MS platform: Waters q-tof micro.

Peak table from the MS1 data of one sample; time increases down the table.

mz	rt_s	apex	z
746.510	313	3.3e3	1
740.495	313	2.6e3	1
902.596	313	1.4e3	-
339.290	313	9.8e3	1
811.645	313	7.2e3	-
462.299	313	5.7e3	1
314.277	313	2.7e3	-
698.510	313	2.7e3	-
848.605	313	2.3e3	1
567.497	314	2.4e3	1
852.648	314	9.8e3	1
726.534	314	3.8e3	1
593.513	314	2.6e3	1
850.632	314	1.8e3	-
721.502	314	1.6e3	1
814.540	314	1.5e3	-
765.601	314	1.5e3	-
745.559	314	4.6e3	-
846.604	314	4.4e3	1
721.513	314	2.0e3	1
102.128	314	1.6e3	-
610.542	314	1.0e4	-
605.456	314	9.7e3	1
575.507	314	7.3e3	1
524.542	314	5.1e3	1
848.648	314	8.5e3	1
524.538	314	4.9e3	1
708.515	314	2.8e3	1
631.472	315	7.7e3	1
757.587	315	3.0e3	-
825.652	315	2.6e3	-
338.343	315	2.0e3	-
731.571	315	1.9e3	-
803.590	315	1.6e3	-
792.573	315	5.3e3	-
834.622	315	2.4e3	-
912.651	315	1.4e3	1
802.567	315	3.2e3	1
149.024	315	2.6e3	-
783.612	315	1.7e3	-
760.572	315	6.6e3	-
894.566	315	1.3e3	-
852.583	315	5.0e3	1
904.605	315	3.2e3	1
731.581	315	2.6e3	-
777.561	315	2.3e3	-
806.583	315	1.3e3	-
886.629	316	3.3e3	1
793.593	316	2.1e3	-
844.582	316	1.6e3	1
563.539	316	1.6e3	-
878.587	316	9.3e3	1
846.671	316	4.4e3	1
706.565	316	4.3e3	1
821.606	316	3.8e3	-
849.663	316	2.6e3	-
801.644	316	2.3e3	-
892.673	316	2.0e3	-
895.565	316	1.9e3	1
842.581	316	1.8e3	-
841.573	316	1.5e3	-
613.552	316	1.4e3	-
730.571	316	7.3e3	1
820.588	316	7.0e3	-
776.556	316	5.1e3	-
753.558	316	3.9e3	-
895.576	316	2.0e3	1
750.541	316	2.0e3	-
613.559	316	1.7e3	1
872.694	316	1.4e3	-
846.660	316	3.4e3	1
744.576	316	2.7e3	-
867.657	316	1.4e3	-
678.544	317	6.2e3	-
834.536	317	2.2e3	-
788.526	317	4.0e3	-
759.591	317	4.0e3	-
840.569	317	3.2e3	-
733.556	317	3.1e3	-
854.595	317	1.6e3	-
789.774	317	1.5e3	1
852.657	317	3.1e3	-
800.592	317	3.0e3	-
679.543	317	1.9e3	-
807.624	317	2.7e3	-
821.582	317	1.9e3	-
563.538	317	1.8e3	-
655.568	318	1.1e4	1
916.682	318	1.9e3	-
788.681	318	5.6e3	-
788.448	318	1.6e3	-
778.560	318	1.5e3	-
789.540	318	2.1e3	-
811.099	318	1.7e3	-
840.547	318	1.5e3	-
1178.916	318	1.5e3	-
733.586	318	3.8e3	-
852.641	318	3.1e3	-
853.586	318	2.7e3	-
611.539	318	2.5e3	-
